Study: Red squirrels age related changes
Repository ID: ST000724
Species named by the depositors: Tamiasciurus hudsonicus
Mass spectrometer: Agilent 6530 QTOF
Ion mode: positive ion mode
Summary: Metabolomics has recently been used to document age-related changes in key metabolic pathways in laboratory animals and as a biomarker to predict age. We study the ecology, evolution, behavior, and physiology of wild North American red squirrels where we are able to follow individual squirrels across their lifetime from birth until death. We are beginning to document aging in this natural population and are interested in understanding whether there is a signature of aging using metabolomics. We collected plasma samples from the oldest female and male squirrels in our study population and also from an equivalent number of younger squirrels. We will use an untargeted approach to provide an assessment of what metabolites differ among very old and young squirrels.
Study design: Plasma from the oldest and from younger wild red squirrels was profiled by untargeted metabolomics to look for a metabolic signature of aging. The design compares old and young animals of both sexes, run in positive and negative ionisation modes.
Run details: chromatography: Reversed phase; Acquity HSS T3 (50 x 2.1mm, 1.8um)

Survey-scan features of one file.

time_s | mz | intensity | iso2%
30 | 167.013 | 9.7e4 | -
31 | 125.986 | 1.4e6 | 1
31 | 110.009 | 7.6e5 | 14
31 | 84.960 | 4.6e5 | 1
31 | 151.035 | 3.2e5 | 15
31 | 214.918 | 2.0e5 | -
31 | 239.967 | 1.6e5 | 15
31 | 198.940 | 1.2e5 | 16
31 | 223.989 | 8.6e4 | -
31 | 255.944 | 7.1e4 | -
31 | 129.979 | 2.8e4 | -
31 | 224.990 | 2.6e4 | -
31 | 344.876 | 3.9e4 | 5
31 | 328.898 | 3.4e4 | 18
31 | 458.856 | 2.8e4 | 21
31 | 225.987 | 2.7e4 | -
33 | 152.947 | 3.3e4 | -
33 | 288.922 | 5.2e4 | -
33 | 220.935 | 2.8e4 | -
33 | 424.897 | 2.6e4 | -
34 | 226.952 | 2.0e5 | -
34 | 90.977 | 1.0e5 | -
34 | 158.964 | 6.7e4 | -
34 | 242.925 | 5.7e4 | -
34 | 430.914 | 3.0e4 | -
34 | 362.927 | 2.9e4 | -
34 | 216.924 | 5.8e4 | -
37 | 280.092 | 5.9e4 | -
39 | 61.025 | 1.6e5 | -
39 | 156.022 | 3.3e4 | -
41 | 651.131 | 2.6e4 | 7
42 | 130.085 | 2.8e4 | -
42 | 258.108 | 3.2e4 | -
44 | 236.997 | 4.6e4 | 2
44 | 315.079 | 1.2e6 | 2
44 | 230.989 | 7.4e4 | 8
44 | 429.025 | 5.1e4 | 5
44 | 407.042 | 3.3e4 | 6
45 | 215.016 | 1.0e6 | 2
45 | 129.018 | 4.8e4 | -
45 | 293.098 | 2.7e6 | 2
45 | 629.152 | 6.0e4 | 7
54 | 118.086 | 5.6e5 | 1
54 | 72.081 | 4.3e5 | -
54 | 130.050 | 9.1e4 | -
54 | 152.034 | 4.2e4 | -
55 | 130.084 | 4.7e4 | -
56 | 204.123 | 5.1e4 | -
57 | 276.828 | 3.0e4 | -
57 | 288.203 | 2.6e4 | -
60 | 150.058 | 3.0e5 | 6
60 | 133.031 | 4.8e4 | -
60 | 104.053 | 3.0e4 | 6
61 | 169.036 | 3.1e5 | 1
62 | 193.096 | 2.6e4 | -
63 | 215.016 | 7.8e5 | 2
63 | 230.990 | 5.2e4 | 9
63 | 407.043 | 3.5e4 | -
63 | 129.018 | 1.0e5 | -
63 | 175.023 | 4.7e4 | -
63 | 139.002 | 4.2e4 | -
63 | 147.029 | 3.5e4 | -
63 | 157.013 | 2.8e4 | -
73 | 130.051 | 7.4e4 | -
74 | 129.051 | 1.2e5 | -
80 | 182.081 | 7.6e5 | 1
80 | 165.054 | 1.2e5 | -
81 | 136.075 | 5.0e4 | -
81 | 204.063 | 2.5e4 | 2
87 | 284.500 | 2.4e4 | -
92 | 132.102 | 2.5e6 | -
92 | 86.097 | 1.1e6 | -
92 | 154.084 | 2.7e4 | -
99 | 218.139 | 2.4e4 | -
100 | 177.102 | 7.7e4 | -
103 | 131.076 | 1.4e5 | -
109 | 153.065 | 2.5e4 | -
115 | 162.059 | 9.7e5 | 5
129 | 229.640 | 1.1e5 | -
129 | 458.273 | 3.3e4 | 5
134 | 209.092 | 4.7e4 | 19
139 | 173.078 | 3.3e4 | -
154 | 166.052 | 2.7e6 | 1
154 | 120.049 | 5.6e5 | -
154 | 188.033 | 3.5e4 | -
155 | 149.026 | 2.5e4 | 9
163 | 122.057 | 7.0e4 | 1
163 | 100.075 | 4.0e4 | -
168 | 233.619 | 2.6e4 | -
171 | 232.155 | 2.4e4 | -
189 | 152.071 | 7.9e4 | 1
189 | 174.053 | 2.5e4 | -
200 | 237.158 | 3.0e4 | -
210 | 435.696 | 3.5e4 | -
212 | 157.084 | 2.9e4 | -
213 | 181.072 | 5.5e4 | -
218 | 231.170 | 3.3e4 | -
218 | 595.282 | 3.2e4 | 8
221 | 188.071 | 7.8e5 | -
221 | 205.098 | 1.8e6 | 60
221 | 189.069 | 5.4e5 | 1
221 | 207.220 | 7.5e4 | -
221 | 411.182 | 6.5e4 | 31
221 | 409.188 | 5.2e4 | -
221 | 227.079 | 3.6e4 | 58
230 | 215.096 | 2.4e4 | -
233 | 157.084 | 6.0e4 | -
237 | 399.236 | 5.4e4 | 4
237 | 220.120 | 2.5e5 | -
240 | 185.129 | 3.1e4 | -
240 | 207.110 | 2.7e4 | -
246 | 261.150 | 3.8e4 | -
246 | 391.221 | 3.2e4 | -
252 | 247.145 | 8.3e4 | 2
258 | 253.143 | 2.8e4 | -
259 | 181.072 | 1.5e5 | -
268 | 157.084 | 1.2e5 | -
268 | 135.102 | 3.5e4 | -
269 | 147.057 | 3.0e4 | 2
271 | 181.072 | 2.4e4 | -
275 | 114.092 | 6.2e5 | 1
275 | 136.074 | 2.6e5 | -
275 | 227.176 | 1.9e5 | 1
275 | 249.158 | 8.8e4 | 2
280 | 246.171 | 3.3e4 | -
283 | 261.145 | 3.8e4 | -
287 | 333.707 | 2.5e4 | -
291 | 351.526 | 2.5e5 | -
291 | 526.783 | 6.7e4 | -
295 | 202.048 | 7.5e4 | 1
295 | 180.066 | 5.1e4 | -
298 | 149.023 | 7.2e4 | -
298 | 189.016 | 4.3e4 | -
302 | 379.220 | 3.7e4 | -
303 | 358.210 | 3.7e4 | -
317 | 125.986 | 2.9e4 | -
320 | 265.119 | 6.9e4 | 2
320 | 287.101 | 4.0e4 | -
321 | 244.665 | 1.5e5 | -
321 | 263.118 | 4.0e4 | -
328 | 121.051 | 1.3e6 | -
328 | 139.061 | 1.2e6 | 1
339 | 414.742 | 5.1e4 | -
343 | 197.131 | 2.9e4 | -
348 | 448.734 | 3.4e4 | -
360 | 195.089 | 4.2e5 | 1
366 | 500.268 | 3.0e4 | -
366 | 375.453 | 2.7e4 | -
370 | 378.209 | 3.1e4 | -
381 | 415.197 | 2.9e4 | -
389 | 510.306 | 2.9e5 | 5
389 | 255.657 | 6.2e4 | -
389 | 421.257 | 5.0e4 | 4
389 | 90.056 | 4.1e4 | -
392 | 299.173 | 5.0e4 | -
398 | 254.060 | 8.5e4 | 5
398 | 276.042 | 5.5e4 | 6
400 | 334.692 | 3.6e5 | -
402 | 379.204 | 3.8e4 | -
404 | 371.681 | 1.0e5 | -
406 | 245.187 | 1.2e5 | 2
407 | 197.116 | 8.1e4 | 1
413 | 366.207 | 2.4e4 | -
415 | 290.140 | 1.3e5 | 2
427 | 352.866 | 7.3e4 | -
448 | 501.251 | 6.0e4 | -
460 | 359.527 | 3.2e4 | -
465 | 167.104 | 2.4e4 | -
484 | 393.210 | 2.9e4 | 3
486 | 279.171 | 4.8e4 | 2
486 | 506.030 | 2.6e4 | -
486 | 506.280 | 3.2e4 | -
495 | 354.195 | 1.6e5 | -
495 | 530.788 | 9.1e4 | -
495 | 348.191 | 3.5e4 | -
506 | 549.788 | 8.5e4 | -
515 | 176.071 | 6.2e4 | 2
520 | 329.139 | 5.9e5 | 3
520 | 715.274 | 3.8e5 | 11
520 | 283.134 | 3.0e5 | -
520 | 311.129 | 2.6e5 | 3
520 | 369.132 | 2.0e5 | 4
520 | 285.149 | 1.6e5 | 3
520 | 267.139 | 9.4e4 | 3
520 | 364.176 | 8.9e4 | -
520 | 343.155 | 4.3e4 | 5
520 | 712.263 | 3.9e4 | -
520 | 239.144 | 3.5e4 | -
521 | 421.891 | 3.7e4 | -
521 | 492.279 | 2.7e4 | -
524 | 318.053 | 6.6e4 | 6
524 | 454.592 | 2.4e4 | -
525 | 296.071 | 3.8e4 | 7
531 | 527.781 | 2.4e4 | -
536 | 531.757 | 3.4e4 | -
545 | 331.155 | 6.1e4 | 4
545 | 303.160 | 4.4e4 | 3
545 | 371.147 | 3.2e4 | 4
559 | 768.848 | 1.5e5 | -
559 | 779.839 | 2.7e4 | -
560 | 520.229 | 3.1e4 | -
565 | 475.272 | 8.3e4 | -
578 | 733.330 | 3.5e4 | -
583 | 286.202 | 7.1e4 | 2
609 | 606.331 | 3.9e5 | -
609 | 617.320 | 2.4e4 | -
609 | 404.556 | 6.5e5 | -
609 | 398.553 | 3.4e4 | -
614 | 185.115 | 1.0e5 | 1
615 | 163.133 | 3.2e4 | -
617 | 375.889 | 3.8e4 | -
619 | 452.738 | 3.7e4 | -
624 | 471.738 | 5.3e4 | -
636 | 190.086 | 3.2e4 | -
649 | 233.079 | 4.2e4 | -
657 | 453.707 | 2.8e4 | -
657 | 211.095 | 2.4e4 | -
669 | 223.095 | 2.6e4 | -
673 | 481.267 | 4.9e4 | -
677 | 613.805 | 5.7e4 | -
677 | 613.555 | 4.1e4 | -
679 | 217.048 | 5.4e5 | 1
679 | 163.039 | 2.5e5 | 1
679 | 195.066 | 7.0e4 | 2
681 | 456.258 | 1.9e5 | -
681 | 683.882 | 3.4e4 | -
684 | 531.521 | 3.4e4 | -
684 | 531.771 | 4.0e4 | -
713 | 288.218 | 5.6e4 | 2
718 | 528.280 | 6.2e5 | -
718 | 539.271 | 4.0e4 | -
718 | 365.172 | 3.0e4 | -
720 | 211.097 | 4.1e4 | -
725 | 643.320 | 4.9e4 | -
730 | 333.146 | 2.9e4 | 4
737 | 231.063 | 2.6e5 | 2
737 | 149.024 | 1.2e5 | 1
737 | 209.082 | 8.2e4 | -
737 | 167.034 | 3.0e4 | -
759 | 596.007 | 3.7e4 | -
770 | 723.028 | 6.6e4 | -
780 | 718.866 | 5.8e4 | -
782 | 605.832 | 4.2e4 | -
793 | 254.140 | 6.1e4 | 3
793 | 191.107 | 2.4e4 | -
794 | 259.095 | 1.2e5 | 4
794 | 219.102 | 5.0e4 | 2
794 | 240.160 | 6.5e4 | 2
794 | 245.116 | 6.5e4 | 3
819 | 631.010 | 8.1e4 | -
835 | 225.111 | 3.1e4 | 3
842 | 363.218 | 4.3e4 | 6
848 | 314.232 | 5.0e4 | 3
888 | 213.146 | 3.4e4 | -
922 | 273.110 | 4.2e4 | -
922 | 268.155 | 2.8e4 | -
926 | 158.154 | 2.3e4 | -
928 | 585.272 | 9.3e4 | 8
930 | 316.249 | 1.0e5 | 3
930 | 259.131 | 2.6e4 | -
930 | 254.176 | 2.4e4 | -
933 | 345.138 | 3.1e4 | 33
942 | 179.107 | 5.1e4 | -
946 | 352.043 | 3.9e4 | 10
953 | 263.090 | 9.1e4 | -
953 | 223.097 | 7.8e4 | -
956 | 231.102 | 8.3e4 | 2
956 | 253.084 | 4.2e4 | -
960 | 266.173 | 4.5e4 | 2
960 | 244.191 | 3.0e4 | -
961 | 167.086 | 7.6e4 | 2
961 | 265.084 | 7.4e4 | 2
978 | 282.205 | 2.4e4 | 2
978 | 228.197 | 2.4e4 | -
981 | 349.200 | 4.8e4 | -
981 | 271.095 | 1.1e5 | 2
981 | 167.034 | 4.8e4 | 2
981 | 249.114 | 2.7e4 | -
981 | 149.023 | 2.6e4 | -
995 | 349.200 | 1.3e5 | 4
1004 | 349.199 | 8.1e4 | -
1015 | 141.959 | 4.0e4 | -
1052 | 195.102 | 2.8e5 | 1
1052 | 167.070 | 3.3e4 | -
1062 | 353.231 | 6.9e4 | 4
1065 | 436.235 | 2.5e4 | -
1066 | 458.217 | 2.7e4 | 6
1071 | 353.231 | 1.1e5 | 3
1071 | 331.249 | 3.2e4 | -
1072 | 230.248 | 2.9e4 | -
1077 | 286.145 | 1.8e5 | 2
1077 | 308.127 | 3.3e4 | 3
1083 | 368.280 | 2.6e4 | -
1087 | 344.281 | 4.1e4 | -
1089 | 239.163 | 3.7e4 | -
1092 | 353.231 | 3.2e4 | 5
1099 | 337.106 | 3.0e5 | 3
1099 | 149.060 | 4.0e4 | -
1110 | 633.256 | 4.8e4 | 9
1115 | 302.216 | 3.4e4 | 7
1115 | 437.194 | 8.1e4 | 5
1115 | 415.213 | 3.7e4 | 6
1125 | 583.256 | 5.4e4 | 6
1133 | 291.121 | 1.0e5 | -
1133 | 251.128 | 8.5e4 | -
1136 | 287.126 | 5.8e4 | 3
1136 | 167.033 | 2.4e4 | -
1140 | 353.231 | 1.6e5 | 4
1140 | 331.249 | 3.2e4 | 7
1142 | 249.183 | 3.5e4 | -
1148 | 466.317 | 3.1e4 | 6
1150 | 370.296 | 4.2e4 | -
1153 | 343.296 | 2.4e4 | -
1157 | 249.183 | 2.7e4 | 5
1177 | 125.987 | 8.8e4 | -
1179 | 84.960 | 3.2e4 | -
1181 | 445.332 | 6.8e4 | 6
1181 | 503.335 | 4.7e4 | 8
1182 | 359.220 | 2.9e4 | -
1186 | 331.189 | 3.3e4 | -
1191 | 349.061 | 2.6e4 | 3
1194 | 616.253 | 3.1e4 | 16
1200 | 536.336 | 3.0e4 | 7
1200 | 301.144 | 1.2e5 | -
1200 | 167.034 | 3.3e4 | -
1200 | 279.161 | 2.8e4 | -
1200 | 359.220 | 2.4e4 | -
1201 | 781.487 | 3.4e4 | 15
1202 | 481.354 | 5.1e5 | 6
1202 | 503.336 | 2.0e5 | 6
1202 | 983.680 | 1.3e5 | 21
1202 | 565.306 | 2.4e4 | 9
1212 | 437.215 | 7.8e4 | -
1212 | 611.235 | 3.9e4 | 43
1212 | 623.262 | 3.7e4 | 10
1212 | 901.409 | 2.9e4 | 20
1213 | 873.413 | 3.8e5 | 17
1213 | 879.428 | 5.3e4 | 21
1213 | 895.392 | 3.3e4 | 18
1213 | 610.229 | 3.2e4 | -
1213 | 317.124 | 3.1e4 | -
1213 | 601.282 | 2.8e5 | 8
1213 | 889.383 | 1.3e5 | 41
1213 | 888.378 | 8.0e4 | -
1213 | 576.290 | 6.7e4 | -
1213 | 859.427 | 2.6e4 | 18
1214 | 167.045 | 3.8e6 | 1
1214 | 279.172 | 3.4e6 | 2
1214 | 301.153 | 2.7e6 | 2
1214 | 579.300 | 2.7e6 | 9
1214 | 149.034 | 2.7e6 | 1
1214 | 579.504 | 2.0e5 | -
1214 | 71.095 | 2.0e5 | -
1214 | 113.143 | 1.8e5 | -
1214 | 57.079 | 6.9e4 | -
1218 | 298.135 | 4.5e4 | -
1219 | 629.338 | 4.4e4 | 10
1220 | 531.221 | 4.0e4 | 6
1220 | 635.354 | 3.5e4 | 9
1221 | 335.221 | 8.9e5 | 3
1221 | 295.228 | 1.1e5 | 3
1221 | 313.239 | 7.7e4 | 5
1221 | 330.265 | 7.0e4 | -
1221 | 277.217 | 4.7e4 | -
1221 | 463.234 | 3.4e4 | -
1224 | 305.137 | 4.3e4 | -
1226 | 141.959 | 2.8e4 | -
1228 | 84.960 | 3.0e4 | -
1238 | 365.137 | 6.5e4 | 4
1239 | 141.959 | 3.0e4 | -
1241 | 125.987 | 9.0e4 | -
1243 | 300.290 | 5.2e4 | 3
1248 | 301.142 | 1.2e5 | 2
1248 | 279.160 | 2.8e4 | -
1249 | 84.960 | 3.2e4 | -
1253 | 450.323 | 5.3e4 | 6
1253 | 335.126 | 4.6e4 | 4
1253 | 472.304 | 2.8e4 | 7
1258 | 279.160 | 2.4e4 | -
1258 | 301.142 | 1.0e5 | -
1258 | 373.236 | 3.2e4 | 6
1261 | 317.209 | 2.8e4 | -
1267 | 277.216 | 2.5e4 | 8
1267 | 317.209 | 4.5e4 | -
1269 | 424.343 | 7.9e4 | 5
1270 | 373.235 | 2.8e4 | -
1274 | 293.209 | 3.0e4 | -
1278 | 339.252 | 8.3e4 | -
1278 | 373.236 | 3.3e4 | 6
1281 | 341.210 | 2.7e4 | 6
1284 | 400.343 | 7.7e4 | 5
1285 | 468.310 | 3.2e4 | 5
1293 | 317.210 | 8.8e4 | -
1293 | 295.225 | 3.9e4 | -
1293 | 398.364 | 3.4e4 | -
1294 | 293.209 | 2.4e4 | -
1295 | 426.360 | 1.0e5 | 6
1296 | 319.226 | 8.5e5 | 2
1296 | 279.233 | 6.5e5 | 2
1296 | 335.197 | 3.3e4 | -
